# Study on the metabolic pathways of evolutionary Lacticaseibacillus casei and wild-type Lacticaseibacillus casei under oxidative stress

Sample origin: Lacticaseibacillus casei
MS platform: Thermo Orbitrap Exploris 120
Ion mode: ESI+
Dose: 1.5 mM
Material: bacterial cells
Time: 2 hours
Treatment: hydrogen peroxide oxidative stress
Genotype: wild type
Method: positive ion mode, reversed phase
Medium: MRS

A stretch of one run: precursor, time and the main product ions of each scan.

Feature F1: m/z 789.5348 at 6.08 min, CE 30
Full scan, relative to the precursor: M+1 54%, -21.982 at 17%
86.0965[1]|87.0440[1]|89.0597[2]|133.0856[1]|184.0733[24]|185.0768[3]|186.0778[1]|789.5334[100]

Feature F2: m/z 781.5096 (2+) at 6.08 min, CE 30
155.0705[11]|175.0968[8]|177.1123[47]|184.0734[20]|262.2533[13]|305.2479[22]|307.2633[100]|308.2670[16]|309.2791[37]|310.2821[11]|495.2649[8]|551.3222[11]|552.3310[15]|608.3947[12]

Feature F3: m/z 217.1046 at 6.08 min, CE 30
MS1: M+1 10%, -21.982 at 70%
52.6959[1]|55.2457[1]|217.1045[100]

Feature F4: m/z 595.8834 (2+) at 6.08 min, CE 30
133.0858[26]|204.1018[100]|309.2790[51]|323.1507[18]|437.2384[14]|512.3185[14]|578.5888[19]|847.4434[24]|865.4587[12]|891.4694[24]|909.4902[20]|935.5868[12]|979.6216[18]|1023.6494[14]

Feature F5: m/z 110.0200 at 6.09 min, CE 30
42.0339[18]|68.9935[12]|69.9936[3]|77.9988[74]|78.9990[26]|82.9967[5]|83.9969[2]|87.0040[40]|88.0043[34]|89.0083[22]|90.0084[10]|98.0138[7]|99.0137[4]|110.0200[100]

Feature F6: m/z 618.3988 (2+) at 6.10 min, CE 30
133.0862[23]|135.1167[14]|295.1199[15]|308.1276[16]|309.2788[41]|322.1438[14]|334.2411[25]|348.2570[20]|585.4187[19]|599.5062[13]|600.4395[100]|603.4594[13]|891.4730[17]|935.4943[13]

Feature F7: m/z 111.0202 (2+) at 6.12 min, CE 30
69.9936[5]|78.9990[41]|83.9966[11]|88.0042[25]|90.5069[100]|91.0080[6]|91.5046[9]|99.5122[57]|100.5102[5]|111.0202[65]|115.9640[10]|131.5336[6]|133.9745[6]|138.9801[7]

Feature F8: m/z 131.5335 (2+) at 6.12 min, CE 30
78.9990[9]|86.0964[49]|88.0042[12]|90.5069[67]|91.0089[4]|91.5046[8]|99.5122[53]|100.5099[7]|111.0202[100]|111.5219[9]|112.0179[11]|115.9640[3]|131.5334[13]|138.9801[3]

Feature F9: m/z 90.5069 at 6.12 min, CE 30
44.0495[100]|45.0529[4]|72.0806[2]

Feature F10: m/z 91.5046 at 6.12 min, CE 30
42.4696[60]|43.5051[63]|44.3172[68]|45.0529[100]|45.0964[59]

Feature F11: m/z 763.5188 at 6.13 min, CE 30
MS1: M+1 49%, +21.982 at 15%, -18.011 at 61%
89.0597[5]|101.0709[100]|133.0860[2]|184.0733[16]|185.0770[3]

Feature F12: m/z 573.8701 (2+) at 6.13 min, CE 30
121.1013[24]|133.0860[69]|135.1167[23]|309.2786[100]|393.2095[29]|437.2372[25]|803.4246[50]|821.4346[32]|847.4438[67]|865.4611[66]|935.5972[26]|936.5988[20]|979.6156[24]|1129.7074[20]

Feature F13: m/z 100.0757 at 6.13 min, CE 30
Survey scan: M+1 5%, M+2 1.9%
59.0604[3]|100.0757[100]

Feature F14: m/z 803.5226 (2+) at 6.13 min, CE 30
155.0703[11]|177.1124[44]|184.0733[75]|221.1375[10]|239.1498[10]|283.1749[15]|305.2477[22]|307.2630[100]|308.2677[17]|311.2936[13]|622.6136[49]|623.6163[26]|639.5494[10]|803.5136[49]

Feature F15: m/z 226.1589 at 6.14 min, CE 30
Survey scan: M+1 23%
134.0992[1]|226.1588[100]

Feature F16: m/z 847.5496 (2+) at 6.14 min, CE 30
175.0966[7]|177.1118[26]|184.0732[15]|264.2687[19]|265.2535[7]|282.2792[61]|283.2824[17]|300.2896[23]|307.2631[62]|308.2679[7]|648.6291[25]|649.6340[14]|666.6384[100]|667.6426[79]

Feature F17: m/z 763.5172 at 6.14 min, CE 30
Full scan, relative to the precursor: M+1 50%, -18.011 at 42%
89.0596[4]|101.0709[100]|133.0861[2]|184.0732[17]|185.0767[3]

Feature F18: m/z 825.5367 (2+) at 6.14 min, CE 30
155.0704[11]|175.0966[6]|177.1121[39]|184.0733[100]|185.0766[11]|195.1222[7]|239.1488[8]|283.1755[7]|305.2465[9]|307.2630[74]|308.2660[10]|309.2787[42]|310.2808[10]|327.2002[7]

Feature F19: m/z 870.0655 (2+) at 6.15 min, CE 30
155.0697[14]|175.0966[8]|177.1123[40]|184.0734[6]|239.1488[7]|243.1225[7]|283.1751[8]|287.1494[6]|289.2527[6]|307.2632[100]|308.2669[16]|309.2787[63]|310.2810[14]|337.3104[6]

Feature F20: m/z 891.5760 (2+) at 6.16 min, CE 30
155.0707[8]|175.0975[7]|177.1121[38]|221.1392[7]|283.1758[6]|289.2544[7]|307.2633[100]|308.2662[15]|309.2802[7]|327.2023[8]|333.2813[6]|351.2914[7]|375.2026[5]|809.4918[8]

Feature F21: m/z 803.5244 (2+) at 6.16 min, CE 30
155.0700[9]|175.0964[12]|177.1123[41]|184.0735[52]|239.1491[8]|282.2799[8]|283.1756[11]|300.2892[9]|305.2463[10]|307.2632[100]|308.2669[15]|327.2004[8]|622.6121[37]|623.6158[24]

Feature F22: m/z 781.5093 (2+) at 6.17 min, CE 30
155.0708[11]|177.1121[37]|184.0731[11]|195.1225[8]|199.0965[9]|239.1482[9]|283.1755[9]|305.2473[7]|307.2632[100]|308.2669[13]|309.2790[35]|551.3289[9]|552.3328[10]|608.3923[13]

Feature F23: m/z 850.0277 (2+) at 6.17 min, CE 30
303.2317[30]|307.2632[89]|393.2102[28]|437.2347[38]|481.2611[59]|525.2885[55]|569.3155[52]|613.3403[27]|1375.7694[100]|1376.7625[45]|1417.8572[29]|1419.8073[28]|1461.8936[42]|1505.9208[36]

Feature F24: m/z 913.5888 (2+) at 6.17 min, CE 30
155.0701[19]|175.0967[11]|177.1122[40]|195.1226[6]|199.0965[7]|239.1489[8]|283.1753[8]|287.1491[6]|289.2531[6]|307.2631[100]|308.2663[18]|309.2789[96]|310.2822[14]|337.3106[8]

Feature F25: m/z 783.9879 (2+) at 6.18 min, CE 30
177.1121[11]|184.0733[95]|307.2631[32]|309.2787[100]|393.2107[12]|437.2351[15]|481.2613[23]|525.2877[19]|1243.6899[43]|1244.6874[24]|1285.7888[12]|1287.7131[18]|1329.8132[13]|1373.8364[17]

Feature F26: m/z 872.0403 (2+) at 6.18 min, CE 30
307.2631[87]|309.2781[62]|393.2092[30]|437.2357[31]|481.2613[48]|525.2881[54]|569.3137[41]|613.3418[27]|1419.7928[100]|1420.7927[50]|1461.8872[29]|1463.8225[37]|1505.9170[35]|1549.9395[34]

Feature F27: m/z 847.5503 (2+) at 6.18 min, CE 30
155.0703[9]|175.0964[9]|177.1120[37]|184.0732[14]|186.0579[9]|282.2794[17]|283.1749[9]|283.2822[13]|307.2631[100]|308.2663[19]|649.6320[13]|666.6378[10]|667.6434[61]|668.6427[8]

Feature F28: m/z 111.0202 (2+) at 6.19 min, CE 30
69.9936[6]|78.9990[40]|83.9968[12]|88.0042[26]|90.5070[100]|91.0088[5]|91.5047[9]|99.5122[61]|100.5098[5]|111.0202[65]|115.9641[11]|131.5334[7]|133.9746[5]|138.9801[7]

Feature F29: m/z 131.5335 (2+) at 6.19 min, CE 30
78.9989[9]|86.0964[41]|88.0042[12]|90.5069[59]|91.0089[3]|91.5046[7]|99.5122[50]|100.0141[3]|100.5098[6]|111.0202[100]|111.5218[9]|112.0179[12]|131.5334[14]|138.9801[3]

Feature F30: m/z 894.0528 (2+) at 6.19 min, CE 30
307.2634[92]|349.1835[22]|393.2100[21]|437.2364[29]|481.2616[38]|525.2889[46]|569.3141[38]|613.3420[27]|1463.8212[100]|1464.8195[50]|1505.9146[27]|1507.8451[26]|1549.9371[28]|1593.9694[26]

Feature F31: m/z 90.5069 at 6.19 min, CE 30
44.0495[100]|72.0808[3]

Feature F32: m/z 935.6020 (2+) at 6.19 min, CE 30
155.0706[5]|175.0964[8]|177.1121[30]|272.1510[5]|283.1753[5]|289.2525[6]|307.2632[100]|308.2661[9]|309.2785[5]|327.2014[5]|351.2881[5]|853.0090[5]|853.5104[15]|854.0074[7]

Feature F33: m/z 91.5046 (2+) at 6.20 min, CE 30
41.9689[44]|44.0494[83]|45.0529[100]|45.5568[56]|47.7374[53]|53.3337[50]|53.9556[46]|59.6038[52]|65.3125[46]|83.5299[46]|94.4225[47]

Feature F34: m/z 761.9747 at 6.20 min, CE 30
81.0699[2]|86.0964[4]|87.0441[3]|89.0597[8]|95.0854[3]|133.0861[4]|184.0732[100]|185.0767[15]|307.2632[4]|437.2349[3]|457.2315[3]|481.2618[2]|495.2668[3]|551.3279[3]

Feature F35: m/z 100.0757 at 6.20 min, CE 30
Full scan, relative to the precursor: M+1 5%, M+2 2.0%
59.0604[3]|100.0756[100]

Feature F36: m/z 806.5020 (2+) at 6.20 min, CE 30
184.0734[28]|307.2631[73]|349.1827[24]|393.2089[26]|437.2359[40]|481.2625[41]|525.2867[47]|569.3137[29]|1287.7155[100]|1288.7181[54]|1331.7485[40]|1373.8359[29]|1374.8530[21]|1417.8654[25]

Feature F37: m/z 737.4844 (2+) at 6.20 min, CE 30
155.0697[15]|175.0974[8]|177.1121[36]|184.0737[20]|195.1236[11]|199.0978[9]|239.1507[9]|243.1236[7]|283.1772[8]|289.2546[8]|307.2632[100]|308.2667[20]|309.2784[26]|433.2361[9]

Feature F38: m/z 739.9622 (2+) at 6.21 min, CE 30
306.2792[100]|307.2632[18]|309.2788[48]|311.2944[7]|337.2737[7]|393.2097[7]|437.2360[8]|481.2628[10]|1155.6349[28]|1156.6360[13]|1199.6630[14]|1200.6688[8]|1241.7531[7]|1285.7875[8]

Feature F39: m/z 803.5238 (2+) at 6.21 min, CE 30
155.0706[10]|175.0961[9]|177.1121[34]|184.0731[22]|195.1231[7]|221.1381[8]|239.1480[10]|283.1736[8]|307.2632[100]|308.2665[37]|309.2772[14]|327.2013[7]|623.6181[14]|624.6191[6]

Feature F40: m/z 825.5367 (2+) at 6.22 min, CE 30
155.0703[10]|175.0968[9]|177.1121[34]|184.0733[50]|185.0771[6]|195.1220[6]|199.0966[5]|239.1485[7]|283.1750[7]|287.1479[6]|289.2520[6]|307.2632[100]|308.2664[13]|309.2786[32]

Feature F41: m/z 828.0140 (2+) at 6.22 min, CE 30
165.1133[31]|307.2632[79]|309.2784[41]|437.2358[25]|481.2616[35]|525.2878[37]|569.3134[27]|1331.7406[100]|1332.7448[47]|1373.8475[21]|1375.7673[36]|1376.7655[21]|1417.8685[23]|1461.8892[23]

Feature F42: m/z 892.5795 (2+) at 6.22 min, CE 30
155.0703[7]|175.0963[8]|177.1120[36]|221.1386[5]|230.1404[7]|239.1493[5]|283.1760[6]|289.2524[4]|307.2630[100]|308.2669[37]|309.2780[15]|327.2014[6]|808.4721[7]|892.5894[22]

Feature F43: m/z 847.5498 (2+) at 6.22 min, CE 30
155.0703[9]|177.1120[33]|184.0732[10]|186.0584[9]|239.1496[7]|282.2787[13]|283.1741[7]|307.2631[100]|308.2667[37]|309.2750[10]|327.2003[7]|649.6275[7]|667.6415[33]|668.6454[15]

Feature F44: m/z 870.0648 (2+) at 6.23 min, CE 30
155.0701[8]|175.0966[6]|177.1120[32]|195.1223[4]|221.1378[5]|239.1487[7]|283.1752[6]|289.2515[5]|307.2630[100]|308.2668[18]|309.2788[27]|310.2807[5]|327.2009[5]|337.3121[5]

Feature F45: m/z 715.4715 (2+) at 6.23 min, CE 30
155.0704[12]|175.0967[8]|177.1121[32]|195.1222[9]|199.0971[9]|243.1240[9]|245.2270[8]|282.2794[19]|283.1754[10]|306.2797[56]|307.2632[100]|308.2658[15]|313.2748[9]|339.2882[14]

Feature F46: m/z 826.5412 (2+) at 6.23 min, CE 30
155.0703[10]|175.0963[7]|177.1122[32]|184.0733[21]|195.1230[6]|239.1487[8]|243.1217[7]|283.1750[7]|307.2631[100]|308.2665[37]|309.2776[23]|310.2808[9]|327.2014[6]|566.5517[13]

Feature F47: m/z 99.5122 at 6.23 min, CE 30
46.9891[46]|56.9046[44]|58.0289[97]|69.0337[100]|82.0652[63]|83.0852[69]

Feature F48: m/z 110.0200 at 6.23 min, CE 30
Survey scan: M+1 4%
42.0338[19]|68.9934[9]|69.9936[4]|77.9987[73]|78.9990[25]|82.9966[4]|83.9968[4]|87.0040[38]|88.0042[36]|89.0083[21]|90.0082[9]|98.0136[8]|99.0136[4]|110.0200[100]

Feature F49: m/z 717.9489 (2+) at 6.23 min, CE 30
184.0733[50]|195.0030[16]|282.2794[24]|303.2321[39]|306.2792[52]|307.2794[44]|308.3000[16]|313.2727[21]|437.2357[21]|577.5188[100]|1111.6118[59]|1112.6058[26]|1155.6322[31]|1156.6333[18]

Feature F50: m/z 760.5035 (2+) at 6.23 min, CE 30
184.0733[100]|307.2633[4]

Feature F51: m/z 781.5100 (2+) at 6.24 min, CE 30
155.0707[9]|175.0964[6]|177.1119[33]|184.0732[5]|195.1215[7]|199.0959[6]|221.1390[6]|239.1486[10]|243.1223[6]|283.1738[8]|307.2631[100]|308.2661[12]|309.2788[21]|327.2007[5]

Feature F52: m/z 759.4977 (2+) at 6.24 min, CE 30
184.0732[100]|307.2630[4]

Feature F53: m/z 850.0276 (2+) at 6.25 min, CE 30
307.2630[81]|393.2093[20]|437.2355[27]|481.2620[30]|525.2874[33]|569.3149[29]|1375.7673[100]|1376.7622[49]|1417.8748[17]|1419.7968[35]|1420.7844[19]|1461.8922[23]|1505.9150[20]|1549.9399[18]

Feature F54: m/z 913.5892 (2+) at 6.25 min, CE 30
155.0703[8]|175.0962[8]|177.1120[30]|221.1366[4]|239.1490[6]|283.1759[7]|289.2538[5]|307.2631[100]|308.2666[16]|309.2784[19]|310.2829[4]|327.1999[4]|351.2917[4]|830.4914[4]

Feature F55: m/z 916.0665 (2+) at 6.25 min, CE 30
307.2629[99]|309.2773[22]|437.2363[25]|481.2617[32]|525.2883[38]|569.3150[38]|613.3395[26]|1505.9192[20]|1507.8462[100]|1508.8467[50]|1549.9410[21]|1551.8750[28]|1593.9755[21]|1637.9967[25]

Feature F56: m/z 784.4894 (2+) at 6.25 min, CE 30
184.0733[95]|307.2634[67]|309.2787[47]|393.2086[20]|437.2348[27]|481.2615[33]|525.2876[32]|784.4869[31]|1243.6881[100]|1244.6910[54]|1287.7153[47]|1288.7212[25]|1329.8203[22]|1373.8303[20]

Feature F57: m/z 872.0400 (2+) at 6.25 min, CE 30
307.2632[87]|309.2785[31]|393.2092[19]|437.2356[26]|481.2617[31]|525.2883[35]|569.3142[27]|613.3409[17]|1419.7936[100]|1420.7886[52]|1461.8868[23]|1463.8208[35]|1505.9161[25]|1549.9418[24]

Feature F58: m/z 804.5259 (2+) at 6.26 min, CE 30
155.0704[9]|175.0959[6]|177.1121[31]|184.0734[17]|195.1228[7]|221.1387[5]|239.1486[7]|283.1760[7]|287.1492[5]|307.2632[100]|308.2666[34]|309.2734[9]|419.2276[5]|623.6175[11]

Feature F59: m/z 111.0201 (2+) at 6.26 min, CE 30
69.9936[7]|78.9990[41]|83.9968[10]|88.0043[24]|90.5070[100]|91.0090[7]|91.5047[8]|99.5122[59]|100.5099[5]|111.0202[67]|115.9641[10]|131.5334[6]|133.9747[6]|138.9800[9]

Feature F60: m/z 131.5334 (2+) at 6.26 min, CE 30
78.9990[8]|86.0964[39]|88.0042[11]|90.5069[62]|91.0088[4]|91.5047[7]|99.5122[50]|100.0141[3]|100.5098[6]|111.0202[100]|111.5218[9]|112.0178[12]|131.5334[15]|138.9801[3]

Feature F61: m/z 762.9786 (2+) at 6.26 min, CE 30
184.0733[100]|185.0769[20]|186.0781[8]|307.2630[18]|457.2321[17]|481.2624[8]|495.2652[7]|551.3289[14]|607.3902[10]|1199.6724[13]|1200.6647[28]|1201.6678[9]|1244.6890[15]|1330.8224[8]

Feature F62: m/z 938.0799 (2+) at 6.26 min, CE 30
307.2629[100]|308.2666[21]|393.2089[19]|437.2356[27]|481.2634[24]|525.2882[35]|569.3125[36]|613.3425[26]|1549.9299[21]|1551.8704[94]|1552.8867[53]|1595.9076[27]|1638.0079[21]|1682.0353[18]

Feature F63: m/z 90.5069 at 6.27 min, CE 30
44.0495[100]|45.0529[4]|72.0807[3]|88.0040[2]

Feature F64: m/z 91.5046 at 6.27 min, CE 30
45.0530[100]|49.5220[61]|58.8361[63]|61.2493[65]|64.9416[64]|82.3578[60]

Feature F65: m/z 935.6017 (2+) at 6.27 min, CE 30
155.0710[7]|175.0963[8]|177.1122[30]|221.1388[5]|239.1489[4]|283.1757[4]|289.2537[7]|307.2630[100]|308.2674[14]|309.2781[4]|852.5086[7]|853.0037[8]|853.5069[16]|854.0134[10]

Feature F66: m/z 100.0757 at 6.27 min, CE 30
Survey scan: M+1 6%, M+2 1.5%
59.0604[3]|100.0757[100]

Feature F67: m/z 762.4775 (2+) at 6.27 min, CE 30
184.0733[100]|185.0769[15]|307.2628[15]|393.2079[4]|437.2349[5]|457.2323[6]|481.2607[7]|525.2870[5]|551.3287[5]|1199.6622[23]|1200.6626[13]|1243.6876[13]|1244.6902[7]|1329.8090[4]

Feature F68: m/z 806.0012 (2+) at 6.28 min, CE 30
184.0737[14]|307.2632[77]|393.2110[18]|437.2350[20]|481.2625[29]|525.2888[25]|569.3160[13]|1287.7150[100]|1288.7172[46]|1329.8085[14]|1331.7417[44]|1332.7400[20]|1373.8528[19]|1417.8687[21]

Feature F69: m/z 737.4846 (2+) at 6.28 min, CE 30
155.0706[11]|177.1120[29]|184.0730[13]|195.1224[7]|199.0964[7]|239.1490[9]|243.1228[8]|263.2367[6]|283.1764[8]|287.1502[8]|307.2630[100]|308.2668[14]|309.2790[14]|331.1756[6]

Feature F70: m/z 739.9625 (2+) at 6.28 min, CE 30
306.2792[100]|307.2628[40]|309.2784[23]|393.2082[10]|437.2354[15]|481.2622[14]|525.2883[12]|1155.6346[65]|1156.6342[28]|1199.6620[39]|1200.6609[19]|1241.7583[12]|1285.7900[12]|1461.8914[11]

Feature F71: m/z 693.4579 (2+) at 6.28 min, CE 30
155.0703[11]|177.1121[29]|282.2795[17]|283.2825[20]|307.2632[100]|308.2658[17]|309.2780[34]|353.2660[67]|363.2877[13]|495.2655[13]|551.3289[26]|552.5132[15]|601.5173[14]|607.3875[22]

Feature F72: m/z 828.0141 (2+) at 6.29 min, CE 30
307.2631[73]|309.2785[23]|349.1823[14]|393.2090[17]|437.2353[20]|481.2619[26]|525.2888[20]|569.3148[17]|1331.7412[100]|1332.7441[44]|1375.7644[39]|1376.7676[20]|1417.8625[19]|1461.8914[20]

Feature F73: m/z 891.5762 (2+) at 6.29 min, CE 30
155.0705[5]|175.0969[6]|177.1121[26]|239.1488[5]|283.1749[6]|289.2539[5]|307.2632[100]|308.2668[13]|309.2779[4]|327.2012[4]|351.2887[4]|371.2264[4]|808.9738[4]|809.4842[7]

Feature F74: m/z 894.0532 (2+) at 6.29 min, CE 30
307.2631[90]|393.2092[19]|437.2368[20]|481.2628[28]|525.2884[30]|569.3148[26]|613.3450[17]|1463.8192[100]|1464.8174[50]|1505.9219[18]|1507.8495[30]|1508.8406[17]|1549.9443[21]|1593.9761[17]

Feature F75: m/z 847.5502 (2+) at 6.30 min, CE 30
155.0703[7]|175.0966[7]|177.1120[25]|239.1485[6]|264.2682[7]|282.2792[22]|283.1756[5]|300.2892[7]|307.2633[100]|308.2669[14]|648.6299[7]|649.6306[5]|666.6396[36]|667.6443[25]

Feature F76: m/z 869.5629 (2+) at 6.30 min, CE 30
155.0702[7]|175.0964[6]|177.1120[28]|195.1218[4]|221.1381[4]|239.1485[7]|283.1757[6]|287.1486[4]|289.2524[5]|307.2630[100]|308.2664[19]|309.2782[12]|327.2003[4]|351.2904[4]

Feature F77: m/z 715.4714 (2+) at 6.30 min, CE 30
155.0699[9]|177.1120[29]|195.1213[8]|239.1482[8]|243.1240[9]|245.2252[7]|282.2795[9]|283.1747[7]|287.1503[7]|306.2796[26]|307.2631[100]|308.2665[15]|331.1744[7]|715.4751[26]

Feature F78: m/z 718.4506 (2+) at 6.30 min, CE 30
184.0732[52]|299.2583[17]|306.2796[20]|307.2602[53]|437.2364[25]|481.2613[21]|577.5184[94]|1111.6089[100]|1112.6108[49]|1155.6354[67]|1156.6390[37]|1241.7675[16]|1417.8646[19]|1418.8605[16]

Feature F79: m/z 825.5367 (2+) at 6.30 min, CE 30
155.0707[6]|175.0971[6]|177.1122[25]|184.0732[24]|195.1226[5]|239.1479[6]|243.1231[4]|245.2259[4]|283.1752[6]|289.2530[5]|307.2631[100]|308.2671[12]|309.2799[6]|351.2888[4]

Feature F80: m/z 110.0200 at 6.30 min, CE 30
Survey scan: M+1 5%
42.0338[19]|68.9934[9]|69.9936[4]|77.9987[67]|78.9990[29]|82.9967[4]|83.9969[4]|87.0040[39]|88.0042[38]|89.0083[20]|90.0083[7]|98.0138[7]|99.0133[3]|110.0200[100]

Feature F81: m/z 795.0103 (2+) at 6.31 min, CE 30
155.0706[16]|177.1120[32]|184.0733[82]|307.2631[100]|308.2662[15]|309.2787[76]|310.2817[14]|323.2953[32]|495.2672[29]|551.3284[53]|552.3360[14]|607.3912[36]|608.3957[12]|1549.9369[10]

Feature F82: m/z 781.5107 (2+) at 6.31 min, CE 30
155.0706[8]|175.0969[5]|177.1122[25]|195.1229[5]|239.1491[9]|245.2267[4]|283.1750[7]|289.2532[4]|307.2632[100]|308.2662[15]|309.2777[7]|331.1741[5]|371.2289[4]|375.2017[4]

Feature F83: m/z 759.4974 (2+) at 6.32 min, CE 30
155.0703[8]|175.0963[8]|177.1122[23]|184.0733[100]|195.1213[7]|239.1499[7]|243.1222[5]|283.1751[7]|287.1489[5]|307.2632[93]|308.2662[13]|313.2734[32]|314.2780[9]|327.2012[5]

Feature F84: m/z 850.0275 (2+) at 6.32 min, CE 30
307.2632[73]|349.1836[15]|393.2094[19]|437.2358[18]|481.2616[24]|525.2883[22]|569.3152[18]|1375.7666[100]|1376.7637[49]|1417.8638[15]|1419.7942[40]|1420.7939[18]|1461.8872[18]|1505.9160[17]

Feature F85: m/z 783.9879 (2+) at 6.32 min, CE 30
184.0733[42]|307.2631[65]|309.2781[17]|393.2089[13]|437.2366[21]|481.2627[24]|525.2870[16]|1243.6882[100]|1244.6877[47]|1287.7159[49]|1288.7186[22]|1329.8168[14]|1373.8298[17]|1549.9314[13]

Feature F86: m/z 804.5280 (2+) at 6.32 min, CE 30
155.0705[7]|175.0968[7]|177.1120[28]|184.0735[13]|195.1221[7]|226.9318[5]|239.1490[8]|283.1754[9]|287.1490[4]|307.2631[100]|308.2670[33]|309.2783[23]|327.2012[5]|623.6183[10]

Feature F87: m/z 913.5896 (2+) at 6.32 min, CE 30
155.0700[7]|157.0862[4]|175.0961[6]|177.1121[21]|239.1491[4]|283.1773[4]|289.2541[7]|307.2632[100]|308.2665[12]|309.2784[16]|351.2899[4]|830.4900[5]|831.4991[10]|832.0039[6]

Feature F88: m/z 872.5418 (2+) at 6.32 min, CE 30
307.2631[85]|308.2667[20]|393.2097[20]|437.2356[24]|481.2622[28]|525.2892[30]|569.3146[24]|872.5368[23]|1419.7960[100]|1420.7927[66]|1421.7800[19]|1463.8258[37]|1464.8285[24]|1549.9329[19]

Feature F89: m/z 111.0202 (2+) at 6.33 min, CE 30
69.9936[6]|78.9990[42]|83.9967[16]|88.0042[23]|90.5069[100]|91.0089[6]|91.5046[9]|99.5122[57]|100.5098[5]|111.0202[70]|115.9641[11]|131.5335[8]|133.9746[5]|138.9799[8]

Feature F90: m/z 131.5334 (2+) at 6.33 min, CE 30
78.9989[10]|86.0964[38]|88.0042[11]|90.5069[63]|91.0089[4]|91.5046[8]|99.5122[51]|100.0140[3]|100.5098[6]|111.0201[100]|111.5218[9]|112.0178[12]|131.5334[13]|138.9800[3]

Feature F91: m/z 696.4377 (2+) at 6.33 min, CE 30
262.2537[15]|280.2638[13]|307.2629[61]|309.2789[43]|437.2365[22]|678.6424[34]|1067.5825[100]|1068.5831[56]|1069.5826[13]|1111.6078[83]|1112.6129[46]|1241.7601[14]|1373.8351[28]|1374.8408[25]
